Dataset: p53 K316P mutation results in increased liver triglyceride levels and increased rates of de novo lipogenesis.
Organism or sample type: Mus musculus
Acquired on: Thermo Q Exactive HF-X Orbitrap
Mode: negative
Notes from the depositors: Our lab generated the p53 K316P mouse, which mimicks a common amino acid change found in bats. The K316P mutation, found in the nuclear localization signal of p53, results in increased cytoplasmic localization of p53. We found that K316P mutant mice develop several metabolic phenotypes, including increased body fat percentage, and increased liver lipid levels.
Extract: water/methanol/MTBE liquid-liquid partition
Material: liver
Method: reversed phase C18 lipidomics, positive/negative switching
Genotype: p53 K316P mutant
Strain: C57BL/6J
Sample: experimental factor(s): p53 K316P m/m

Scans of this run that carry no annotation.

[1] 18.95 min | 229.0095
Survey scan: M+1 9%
```text
• 229.0095 | 100
```

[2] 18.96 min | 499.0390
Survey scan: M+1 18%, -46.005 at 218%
```text
• 453.0344 | 100
• 302.2299 | 25
• 213.0150 | 17
• 355.8323 | 14
```

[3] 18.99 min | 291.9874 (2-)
```text
• 291.9872 | 100
• 228.0249 | 95
• 217.3056 | 9
• 60.7034 | 4
```

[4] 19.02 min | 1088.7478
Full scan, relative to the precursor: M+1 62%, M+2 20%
```text
• 197.1292 | 100
• 155.0813 | 62
• 143.1185 | 57
• 186.1259 | 48
• 1088.7418 | 45
• 256.2042 | 40
• 152.8145 | 33
• 893.6198 | 31
• 444.8784 | 31
• 439.4618 | 31
• 79.1128 | 31
• 251.9421 | 29
• 101.0712 | 29
• 839.4398 | 28
```

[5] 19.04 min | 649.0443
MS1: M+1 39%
```text
• 649.0406 | 100
• 60.9959 | 39
• 435.0224 | 31
• 243.2316 | 20
• 159.1025 | 20
```

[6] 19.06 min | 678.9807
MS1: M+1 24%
```text
• 166.9918 | 100
• 60.9965 | 39
• 619.5624 | 23
• 287.7037 | 22
• 60.9936 | 22
• 592.6124 | 21
• 129.8918 | 20
• 641.3965 | 20
• 648.8384 | 20
• 56.0018 | 19
• 80.9487 | 18
```

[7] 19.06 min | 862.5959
```text
• 60.9958 | 100
• 213.0137 | 73
• 276.0439 | 62
• 676.1208 | 57
• 302.2415 | 52
• 738.5178 | 51
• 473.0848 | 46
```

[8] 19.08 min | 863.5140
```text
• 213.0143 | 100
• 60.9949 | 69
• 176.8194 | 42
• 677.0253 | 41
• 787.1678 | 38
• 140.0206 | 37
• 422.7184 | 37
```

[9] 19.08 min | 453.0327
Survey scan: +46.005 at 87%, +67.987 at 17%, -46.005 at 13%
```text
• 453.0334 | 100
• 213.0137 | 37
• 143.0105 | 24
• 302.1933 | 12
• 61.0003 | 10
• 207.1590 | 5
```

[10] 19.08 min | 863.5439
```text
• 213.0140 | 100
• 435.0233 | 28
• 367.0177 | 19
• 193.0075 | 9
• 347.0112 | 9
• 387.0240 | 8
• 580.0483 | 6
• 214.0177 | 6
• 257.0059 | 5
• 60.9954 | 4
• 682.0375 | 4
• 173.0012 | 4
```

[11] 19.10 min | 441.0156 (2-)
```text
• 441.0163 | 100
• 215.0770 | 25
• 60.9154 | 6
• 60.9124 | 5
• 182.9783 | 4
• 201.5288 | 4
• 82.6077 | 4
• 50.3362 | 4
• 79.3015 | 3
• 126.8392 | 3
```

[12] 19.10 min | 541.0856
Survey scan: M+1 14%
```text
• 497.0962 | 100
• 213.0142 | 86
• 214.9243 | 58
• 214.9503 | 23
• 60.9543 | 14
• 198.0369 | 11
• 195.0228 | 10
• 256.9804 | 10
```

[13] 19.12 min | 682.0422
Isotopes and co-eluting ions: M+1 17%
```text
• 453.0313 | 100
• 60.9956 | 66
• 682.0502 | 63
• 213.0137 | 42
• 287.7676 | 42
• 450.7568 | 35
• 208.2359 | 32
• 285.1263 | 31
```

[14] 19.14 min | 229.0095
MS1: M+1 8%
```text
• 229.0091 | 100
```

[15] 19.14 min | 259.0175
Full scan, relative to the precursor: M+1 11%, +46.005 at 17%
```text
• 259.0173 | 100
• 213.0140 | 30
• 143.0104 | 11
• 239.0134 | 7
• 211.0162 | 3
• 163.0164 | 2
• 217.9042 | 2
• 221.8410 | 2
• 217.8802 | 2
• 257.0044 | 2
• 189.0160 | 1
• 239.0352 | 1
• 192.9892 | 1
```

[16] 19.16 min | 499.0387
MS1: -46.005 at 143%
```text
• 453.0328 | 100
• 215.2703 | 43
• 302.1955 | 28
• 213.0150 | 16
• 243.9557 | 15
• 125.0632 | 13
```

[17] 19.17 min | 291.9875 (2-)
```text
• 291.9873 | 100
• 228.0250 | 99
• 217.2963 | 5
```

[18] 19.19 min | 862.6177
```text
• 217.1431 | 100
• 213.0139 | 34
• 504.3654 | 27
• 182.9119 | 27
• 366.7566 | 25
```

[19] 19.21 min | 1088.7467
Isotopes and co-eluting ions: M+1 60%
```text
• 197.1284 | 100
• 155.0816 | 58
• 1088.7339 | 51
• 186.1244 | 49
• 302.1860 | 45
• 256.2006 | 43
• 282.1796 | 41
• 893.6180 | 37
• 866.4235 | 33
• 143.1178 | 33
• 126.9605 | 30
• 119.0169 | 28
```

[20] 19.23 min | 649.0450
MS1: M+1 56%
```text
• 649.0504 | 100
• 60.9966 | 29
• 435.0210 | 26
• 60.9935 | 20
• 424.2173 | 20
• 243.9520 | 18
• 92.9846 | 16
```

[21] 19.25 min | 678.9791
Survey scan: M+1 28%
```text
• 166.9919 | 100
• 60.9939 | 42
• 60.9968 | 22
• 651.7755 | 21
• 74.0447 | 21
• 89.8613 | 20
• 408.6863 | 19
```

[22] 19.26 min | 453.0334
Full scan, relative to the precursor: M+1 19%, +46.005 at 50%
```text
• 453.0347 | 100
• 213.0140 | 38
• 143.0110 | 19
• 302.1942 | 10
• 60.9977 | 7
• 239.0124 | 6
• 275.9254 | 5
• 112.9724 | 5
```

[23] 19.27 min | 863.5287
```text
• 213.0138 | 100
• 60.9953 | 74
• 122.8366 | 35
• 338.1789 | 34
• 83.9781 | 33
• 89.9747 | 30
• 334.0705 | 28
```

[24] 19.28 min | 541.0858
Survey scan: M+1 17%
```text
• 497.0961 | 100
• 213.0143 | 76
• 119.9945 | 13
• 257.0307 | 12
• 294.2417 | 11
```

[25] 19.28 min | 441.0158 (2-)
```text
• 441.0155 | 100
• 218.9360 | 11
• 178.8576 | 5
• 168.1414 | 4
• 166.7041 | 4
• 164.7923 | 4
• 60.6466 | 4
```

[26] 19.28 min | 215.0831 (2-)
```text
• 125.8725 | 100
• 186.8971 | 70
• 194.9867 | 65
• 122.8934 | 56
• 157.8624 | 47
• 166.9922 | 41
• 218.9190 | 34
• 195.0057 | 24
• 63.9739 | 22
• 60.6429 | 21
• 61.5669 | 21
• 177.7194 | 20
• 177.9313 | 19
• 61.2366 | 19
```

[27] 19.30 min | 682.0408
```text
• 302.1914 | 100
• 453.0305 | 98
• 60.9963 | 93
• 60.9931 | 51
• 558.6150 | 49
• 232.9244 | 47
```

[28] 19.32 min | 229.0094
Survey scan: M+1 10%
```text
• 229.0094 | 100
```

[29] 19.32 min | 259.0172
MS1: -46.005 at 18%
```text
• 259.0179 | 100
• 213.0143 | 29
• 143.0108 | 9
• 239.0131 | 7
• 217.8849 | 4
• 163.0172 | 2
• 257.0063 | 2
• 211.0168 | 2
• 221.8414 | 2
• 230.9872 | 2
• 217.9068 | 2
• 192.9898 | 2
• 218.9870 | 2
• 191.0140 | 1
```

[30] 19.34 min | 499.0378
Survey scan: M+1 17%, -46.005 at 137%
```text
• 453.0333 | 100
• 302.1960 | 25
• 213.0136 | 20
• 235.1904 | 16
• 96.1144 | 13
```

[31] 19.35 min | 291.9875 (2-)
```text
• 228.0249 | 100
• 291.9874 | 99
• 217.9523 | 6
• 217.9307 | 4
```

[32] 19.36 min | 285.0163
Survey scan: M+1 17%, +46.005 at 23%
```text
• 257.0212 | 100
• 217.4259 | 28
• 264.9870 | 9
• 57.8215 | 9
• 139.6673 | 7
```

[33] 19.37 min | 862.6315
```text
• 213.0146 | 100
• 217.1409 | 86
• 254.9103 | 71
• 203.1898 | 64
• 60.9929 | 63
• 168.1557 | 63
• 180.9480 | 61
• 348.8507 | 59
• 102.0897 | 57
• 81.9990 | 55
• 369.1757 | 51
```

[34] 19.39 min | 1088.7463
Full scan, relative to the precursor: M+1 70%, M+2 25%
```text
• 197.1287 | 100
• 155.0815 | 70
• 143.1179 | 50
• 1088.7358 | 41
• 299.2072 | 39
• 186.1246 | 38
• 256.2029 | 34
• 706.3537 | 28
• 474.3550 | 28
• 574.4395 | 27
• 329.0791 | 26
```

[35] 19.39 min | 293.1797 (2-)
```text
• 293.1795 | 100
• 96.9590 | 57
• 229.0278 | 9
• 302.1859 | 5
• 193.1601 | 4
• 60.9999 | 3
• 252.9914 | 3
• 60.9968 | 3
• 64.0251 | 3
• 217.2898 | 2
• 130.0923 | 2
• 146.6275 | 2
```

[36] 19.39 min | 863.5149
```text
• 213.0145 | 100
• 60.9974 | 100
• 475.1687 | 59
• 702.7225 | 53
• 616.4716 | 49
• 636.3503 | 47
• 219.9219 | 46
• 60.9936 | 45
• 232.1974 | 44
• 267.0036 | 44
• 71.0247 | 43
```

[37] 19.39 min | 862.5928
```text
• 60.9960 | 100
• 213.0141 | 87
• 305.9839 | 63
• 220.1060 | 56
• 523.8214 | 54
```

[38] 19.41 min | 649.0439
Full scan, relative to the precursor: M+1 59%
```text
• 649.0438 | 100
• 60.9933 | 32
• 60.9965 | 24
• 435.0257 | 22
• 81.9121 | 17
• 174.0677 | 17
• 132.0522 | 17
• 216.0299 | 16
• 387.4202 | 16
• 72.0867 | 14
```

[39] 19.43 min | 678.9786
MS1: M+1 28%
```text
• 166.9914 | 100
• 60.9945 | 47
• 495.6891 | 27
• 236.0991 | 26
• 498.2338 | 26
• 54.9880 | 24
• 53.0744 | 24
• 111.1033 | 23
• 186.0852 | 22
• 56.9729 | 21
• 53.0714 | 21
```

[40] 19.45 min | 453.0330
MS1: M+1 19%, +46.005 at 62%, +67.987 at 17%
```text
• 453.0341 | 100
• 213.0141 | 38
• 143.0109 | 20
• 400.6543 | 6
• 242.1268 | 6
• 289.0764 | 6
• 281.3391 | 5
• 254.2500 | 5
```

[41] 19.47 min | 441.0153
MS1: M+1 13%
```text
• 441.0163 | 100
• 215.0819 | 34
• 302.2345 | 8
• 60.9121 | 6
• 60.9151 | 6
• 243.8082 | 4
• 212.7577 | 4
```

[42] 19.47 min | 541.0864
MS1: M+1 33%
```text
• 497.0954 | 100
• 213.0139 | 77
• 215.0823 | 74
• 60.9129 | 22
• 278.0435 | 12
• 98.1225 | 9
```

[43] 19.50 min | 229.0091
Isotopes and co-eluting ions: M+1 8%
```text
• 229.0090 | 100
```

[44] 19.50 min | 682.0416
```text
• 453.0344 | 100
• 682.0375 | 73
• 302.1877 | 56
• 60.9979 | 54
• 480.0620 | 39
• 213.0108 | 36
• 134.8265 | 34
• 73.0763 | 34
• 556.3586 | 33
• 143.0107 | 33
• 60.9939 | 30
• 148.8118 | 28
```

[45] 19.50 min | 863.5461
```text
• 213.0130 | 100
• 60.9955 | 94
• 302.2408 | 85
• 703.1519 | 50
• 474.1769 | 47
• 682.7915 | 44
```

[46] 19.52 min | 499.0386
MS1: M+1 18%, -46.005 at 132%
```text
• 453.0327 | 100
• 60.9971 | 30
• 61.0003 | 23
```

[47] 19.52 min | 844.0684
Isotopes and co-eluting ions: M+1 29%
```text
• 60.9933 | 100
• 60.9963 | 73
• 145.8379 | 68
• 458.2172 | 63
• 386.4559 | 62
• 210.2223 | 61
```

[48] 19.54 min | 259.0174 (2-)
```text
• 259.0173 | 100
• 213.0141 | 28
• 143.0107 | 10
• 239.0137 | 5
• 217.9432 | 4
• 163.0169 | 3
• 211.0170 | 3
• 192.9894 | 2
• 257.0045 | 2
• 221.8410 | 2
• 189.0173 | 1
• 223.8367 | 1
• 60.6772 | 1
• 218.9869 | 1
```

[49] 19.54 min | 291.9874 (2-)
```text
• 228.0249 | 100
• 291.9872 | 100
• 217.3158 | 8
• 229.0072 | 4
```

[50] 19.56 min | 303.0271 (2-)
```text
• 257.0222 | 100
• 61.0056 | 20
• 220.0886 | 14
• 282.9767 | 13
• 217.1381 | 12
• 186.9989 | 11
• 189.1430 | 10
• 216.9886 | 10
• 124.9582 | 10
• 162.6178 | 10
• 217.1873 | 10
```

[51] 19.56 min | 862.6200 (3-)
```text
• 1498.1481 | 100
```

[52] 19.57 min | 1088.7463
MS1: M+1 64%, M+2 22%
```text
• 197.1287 | 100
• 256.2034 | 60
• 155.0820 | 56
• 1088.7498 | 55
• 893.6237 | 41
• 202.8894 | 40
• 186.1244 | 38
• 735.6702 | 37
• 384.7975 | 35
• 99.9194 | 32
• 143.1188 | 30
• 106.1028 | 30
```

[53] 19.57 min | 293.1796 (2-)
```text
• 293.1791 | 100
• 96.9589 | 48
• 229.0271 | 6
• 302.2417 | 4
• 193.1595 | 4
• 60.9977 | 3
• 92.9949 | 3
• 228.0248 | 2
• 63.3169 | 2
• 217.2833 | 2
• 105.2740 | 2
• 90.9026 | 2
• 245.0270 | 2
• 79.7063 | 2
```

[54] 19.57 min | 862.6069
```text
• 213.0143 | 100
• 60.9998 | 79
• 61.0028 | 69
• 705.9852 | 61
• 225.0698 | 57
• 341.6850 | 52
• 72.0454 | 51
• 88.8634 | 50
• 124.9462 | 50
• 313.9900 | 49
```

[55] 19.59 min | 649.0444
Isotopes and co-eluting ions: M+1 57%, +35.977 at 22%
```text
• 649.0465 | 100
• 61.0001 | 25
• 217.7646 | 16
• 346.7471 | 15
• 272.2771 | 14
```

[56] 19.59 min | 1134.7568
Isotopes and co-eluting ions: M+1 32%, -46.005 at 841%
```text
• 217.4322 | 100
• 951.9144 | 29
• 753.7390 | 29
• 146.1987 | 26
• 86.5736 | 26
• 136.1196 | 25
• 119.3326 | 25
```

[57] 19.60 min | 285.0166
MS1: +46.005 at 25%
```text
• 257.0215 | 100
• 216.9894 | 12
• 264.9906 | 12
• 244.9839 | 12
• 56.8907 | 9
• 65.0233 | 7
• 219.8235 | 7
• 53.9821 | 7
```

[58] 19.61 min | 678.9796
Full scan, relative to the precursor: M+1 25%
```text
• 166.9925 | 100
• 60.9952 | 64
• 650.6351 | 32
• 300.8223 | 29
• 177.9012 | 28
```

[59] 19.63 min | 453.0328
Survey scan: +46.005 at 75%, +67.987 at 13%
```text
• 453.0340 | 100
• 213.0143 | 53
• 143.0107 | 16
• 86.8689 | 8
• 69.8943 | 7
• 103.1089 | 7
```

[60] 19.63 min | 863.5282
```text
• 213.0138 | 100
• 60.9940 | 73
• 783.6671 | 49
• 60.9970 | 48
• 447.0021 | 46
• 139.9070 | 43
```

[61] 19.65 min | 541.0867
```text
• 497.0967 | 100
• 213.0141 | 58
• 334.9019 | 7
• 445.3420 | 6
• 134.1521 | 6
• 98.1140 | 6
• 93.0086 | 6
• 511.6678 | 6
• 195.0221 | 6
```

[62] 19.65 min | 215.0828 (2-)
```text
• 125.8723 | 100
• 122.8937 | 85
• 194.9870 | 58
• 186.8968 | 49
• 157.8625 | 38
• 218.9322 | 33
• 166.9918 | 24
• 115.0095 | 20
• 178.2220 | 19
• 224.3839 | 18
• 60.6427 | 18
• 84.8086 | 16
• 96.6920 | 16
• 64.0408 | 16
```

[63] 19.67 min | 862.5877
```text
• 60.9956 | 100
• 213.0147 | 57
• 424.3657 | 40
• 62.0189 | 37
• 95.9193 | 35
```

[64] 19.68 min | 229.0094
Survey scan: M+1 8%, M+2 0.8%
```text
• 229.0094 | 100
```

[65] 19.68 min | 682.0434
```text
• 453.0304 | 100
• 60.9953 | 94
• 213.0138 | 61
• 682.0430 | 49
• 93.9088 | 37
• 235.1089 | 36
• 133.0839 | 35
• 98.0597 | 34
• 145.9167 | 33
```

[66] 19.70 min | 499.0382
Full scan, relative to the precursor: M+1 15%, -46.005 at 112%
```text
• 215.2826 | 100
• 453.0321 | 94
• 60.8737 | 27
• 60.8704 | 15
• 93.3562 | 14
• 60.7121 | 14
• 165.6004 | 13
• 58.5714 | 12
• 80.1015 | 12
• 239.9671 | 12
```

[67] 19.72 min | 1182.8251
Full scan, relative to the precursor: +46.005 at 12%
```text
• 463.7455 | 100
• 648.7149 | 96
• 287.2329 | 92
• 155.0830 | 90
• 186.1455 | 85
• 101.9054 | 82
```

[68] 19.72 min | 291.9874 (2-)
```text
• 228.0250 | 100
• 291.9872 | 98
• 217.3153 | 8
```

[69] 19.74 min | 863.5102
```text
• 302.2346 | 100
• 213.0136 | 96
• 60.9942 | 86
• 355.3932 | 43
• 435.0299 | 33
• 102.9280 | 32
• 106.8906 | 32
```

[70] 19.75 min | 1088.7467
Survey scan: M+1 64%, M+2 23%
```text
• 197.1287 | 100
• 143.1181 | 66
• 155.0815 | 63
• 893.6143 | 54
• 186.1239 | 48
• 540.6553 | 32
• 159.1479 | 31
• 580.5847 | 30
• 480.5085 | 29
• 339.2378 | 28
```

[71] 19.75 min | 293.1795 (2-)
```text
• 293.1791 | 100
• 96.9590 | 53
• 217.2819 | 8
• 229.0273 | 6
• 193.1589 | 3
• 264.6795 | 3
• 228.0254 | 2
• 186.8235 | 2
```

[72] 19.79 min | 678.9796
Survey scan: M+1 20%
```text
• 166.9917 | 100
• 60.9947 | 44
• 302.1855 | 44
• 117.8668 | 19
```

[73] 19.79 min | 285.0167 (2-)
```text
• 257.0215 | 100
• 264.9911 | 24
• 217.4142 | 14
• 256.9923 | 12
• 60.6967 | 11
• 244.9820 | 11
• 216.9898 | 8
• 282.8343 | 8
• 102.6762 | 8
• 178.3512 | 7
• 63.8026 | 7
• 80.5779 | 7
• 193.0222 | 7
• 54.6584 | 7
```

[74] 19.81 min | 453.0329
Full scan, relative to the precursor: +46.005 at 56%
```text
• 453.0328 | 100
• 213.0147 | 45
• 143.0105 | 25
• 354.6997 | 7
• 217.9609 | 7
• 102.9138 | 7
• 231.0660 | 6
• 60.9665 | 6
```

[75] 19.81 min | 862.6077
```text
• 213.0142 | 100
• 60.9957 | 93
• 362.8479 | 59
• 590.1511 | 58
• 834.8103 | 56
• 157.0559 | 53
• 464.7640 | 52
• 360.9158 | 50
```

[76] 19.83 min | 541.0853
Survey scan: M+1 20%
```text
• 497.0953 | 100
• 213.0140 | 63
• 302.1852 | 16
• 195.0234 | 13
• 350.9608 | 10
```

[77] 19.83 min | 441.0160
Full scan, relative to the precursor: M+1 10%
```text
• 441.0161 | 100
• 218.9406 | 11
• 286.1090 | 5
• 401.4124 | 5
• 182.1165 | 4
• 298.2011 | 4
• 247.0491 | 4
```

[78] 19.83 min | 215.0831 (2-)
```text
• 125.8726 | 100
• 122.8930 | 72
• 194.9870 | 65
• 186.8965 | 56
• 166.9916 | 45
• 218.9332 | 41
• 157.8621 | 39
• 224.8358 | 26
• 128.0841 | 24
• 60.6426 | 24
• 234.3522 | 23
• 88.2769 | 22
• 118.0646 | 22
• 90.1105 | 21
```

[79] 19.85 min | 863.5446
```text
• 213.0138 | 100
• 60.9958 | 72
• 138.0821 | 46
```

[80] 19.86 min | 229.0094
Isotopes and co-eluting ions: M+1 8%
```text
• 229.0091 | 100
```

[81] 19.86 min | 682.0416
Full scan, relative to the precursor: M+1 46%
```text
• 453.0301 | 100
• 60.9935 | 67
• 60.9968 | 41
• 682.0405 | 41
• 176.0547 | 34
• 640.7490 | 33
• 214.9436 | 32
```

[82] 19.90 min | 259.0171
```text
• 259.0172 | 100
• 213.0139 | 27
• 143.0104 | 9
• 239.0124 | 8
• 217.9681 | 4
• 211.0166 | 2
• 192.9885 | 2
• 163.0168 | 1
• 257.0022 | 1
• 230.9851 | 1
• 214.0176 | 1
• 156.9855 | 1
• 191.9671 | 1
• 231.0245 | 1
```

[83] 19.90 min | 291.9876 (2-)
```text
• 228.0249 | 100
• 291.9873 | 100
• 217.3183 | 6
```

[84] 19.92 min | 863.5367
```text
• 213.0136 | 100
• 302.2372 | 88
• 60.9943 | 86
• 628.1023 | 51
• 126.1193 | 47
• 195.8845 | 46
• 755.2843 | 41
• 444.0639 | 38
• 632.3884 | 38
• 389.7065 | 37
```

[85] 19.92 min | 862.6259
```text
• 217.1374 | 100
• 213.0131 | 77
• 652.3582 | 44
• 255.9293 | 37
```

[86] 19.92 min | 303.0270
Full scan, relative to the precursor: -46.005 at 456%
```text
• 257.0215 | 100
• 217.1382 | 51
• 282.9792 | 26
• 216.9902 | 17
• 141.9427 | 13
• 64.0059 | 13
• 120.1328 | 12
• 132.8272 | 12
```

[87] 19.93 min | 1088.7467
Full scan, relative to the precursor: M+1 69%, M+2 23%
```text
• 197.1296 | 100
• 155.0819 | 64
• 186.1242 | 57
• 1088.7446 | 52
• 893.6261 | 48
• 143.1184 | 42
• 1053.4786 | 36
• 101.0714 | 34
```

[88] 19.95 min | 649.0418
```text
• 649.0461 | 100
• 60.9933 | 29
• 60.9963 | 20
• 512.3774 | 16
• 293.7167 | 16
• 322.6753 | 16
• 424.0366 | 15
• 199.0213 | 15
```

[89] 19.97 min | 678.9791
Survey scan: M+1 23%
```text
• 166.9919 | 100
• 60.9925 | 37
• 60.9954 | 30
• 341.2742 | 23
• 338.4077 | 22
• 198.9227 | 21
• 183.0987 | 20
• 213.2486 | 20
```

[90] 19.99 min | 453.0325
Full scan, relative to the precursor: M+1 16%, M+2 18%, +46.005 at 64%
```text
• 453.0340 | 100
• 213.0143 | 58
• 143.0106 | 27
• 60.9989 | 15
• 302.1911 | 14
• 60.9958 | 10
• 75.0126 | 7
• 121.8942 | 6
```

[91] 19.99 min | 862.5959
```text
• 60.9955 | 100
• 213.0140 | 92
• 302.1868 | 87
• 543.3400 | 53
• 723.6201 | 49
• 114.1127 | 44
```

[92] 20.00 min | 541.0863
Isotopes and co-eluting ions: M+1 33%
```text
• 497.0966 | 100
• 213.0141 | 96
• 215.0746 | 92
• 60.9115 | 19
• 348.8308 | 13
• 334.7874 | 13
• 51.9394 | 11
• 87.8917 | 11
```
